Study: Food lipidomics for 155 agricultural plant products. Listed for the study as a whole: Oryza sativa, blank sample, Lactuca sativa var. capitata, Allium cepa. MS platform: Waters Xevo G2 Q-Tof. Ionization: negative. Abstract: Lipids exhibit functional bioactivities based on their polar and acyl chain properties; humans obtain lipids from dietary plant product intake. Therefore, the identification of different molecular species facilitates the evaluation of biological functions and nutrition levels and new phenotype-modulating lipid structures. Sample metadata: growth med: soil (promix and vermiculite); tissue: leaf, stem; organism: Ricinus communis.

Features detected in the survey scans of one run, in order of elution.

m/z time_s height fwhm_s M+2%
134.865 61 2.8e2 5 -
210.946 61 6.1e2 2 -
142.882 61 2.8e2 2 -
324.718 61 2.3e2 2 -
633.067 62 6.4e2 2 -
253.002 62 2.7e2 4 -
322.722 63 4.8e2 1 -
197.811 63 3.9e2 2 -
109.039 63 6.1e2 3 -
102.948 63 2.4e2 2 -
143.867 63 2.0e2 2 -
206.975 63 3.2e2 2 -
483.085 63 5.6e2 3 -
977.081 63 2.1e2 2 -
324.717 64 3.4e2 1 -
255.825 64 6.0e2 3 -
341.048 64 5.7e2 2 -
142.878 64 2.7e2 2 -
636.100 64 2.6e2 2 -
300.997 65 3.8e2 2 -
261.892 65 2.6e2 2 -
132.868 65 2.7e2 4 -
210.952 65 5.1e2 1 -
144.880 65 4.0e2 1 -
162.840 65 3.9e2 3 -
634.074 65 2.3e2 2 -
182.956 65 3.8e2 2 -
160.839 65 3.6e2 3 -
609.144 65 2.2e2 2 -
297.867 65 2.0e2 2 -
320.720 66 5.0e2 2 -
178.971 66 3.9e2 1 -
107.023 66 2.8e2 3 -
263.891 66 2.4e2 2 -
261.896 66 1.9e2 2 -
259.817 66 4.6e2 2 -
121.042 67 3.3e2 2 -
187.861 67 3.1e2 2 -
605.085 67 4.7e2 2 -
633.084 68 4.4e2 2 -
324.710 68 4.0e2 3 -
299.001 68 2.4e2 2 -
322.717 68 5.6e2 3 -
199.804 68 2.7e2 4 -
162.836 68 4.8e2 2 -
122.032 68 4.5e2 3 -
134.863 69 4.1e2 2 -
636.091 69 3.6e2 2 -
210.950 69 6.0e2 4 -
160.842 69 4.9e2 2 -
148.054 69 2.1e2 2 -
189.861 69 5.7e2 2 -
178.979 70 2.9e2 4 -
144.882 70 3.6e2 2 -
309.172 70 3.3e2 2 -
100.932 70 5.0e2 1 -
257.816 70 2.5e2 2 -
609.151 70 2.4e2 3 -
649.068 70 2.1e2 3 -
320.715 71 5.8e2 2 -
324.715 71 2.4e2 2 -
318.715 71 2.5e2 2 -
636.083 71 2.4e2 3 -
221.840 72 6.5e2 3 -
206.978 72 5.0e2 1 -
197.809 72 4.9e2 3 -
633.079 72 4.7e2 2 -
109.043 72 5.8e2 2 -
483.083 72 4.4e2 3 -
144.881 72 2.8e2 2 -
483.081 72 4.2e2 3 -
132.869 72 2.9e2 4 -
341.054 73 2.6e2 3 -
189.854 73 2.8e2 2 -
141.868 73 2.6e2 2 -
293.212 73 2.2e2 4 -
134.864 73 3.2e2 1 -
261.894 73 3.1e2 4 -
162.835 73 2.4e2 3 -
675.376 73 2.4e2 3 -
675.357 73 4.0e2 5 -
142.880 73 3.9e2 1 -
182.955 74 2.7e2 2 -
322.714 74 6.7e2 3 -
257.817 74 4.0e2 1 -
633.067 74 3.4e2 2 -
633.078 74 5.0e2 2 -
100.931 74 3.5e2 3 -
721.369 75 7.2e2 7 -
197.805 75 4.6e2 3 -
143.862 75 2.4e2 2 -
252.997 75 2.2e2 4 -
295.046 75 2.0e2 2 -
134.037 75 3.4e2 3 -
311.173 75 2.9e2 2 -
341.042 76 4.1e2 2 -
109.038 76 7.4e2 2 -
722.378 76 2.4e2 3 -
305.939 76 2.0e2 1 -
162.838 76 4.2e2 2 -
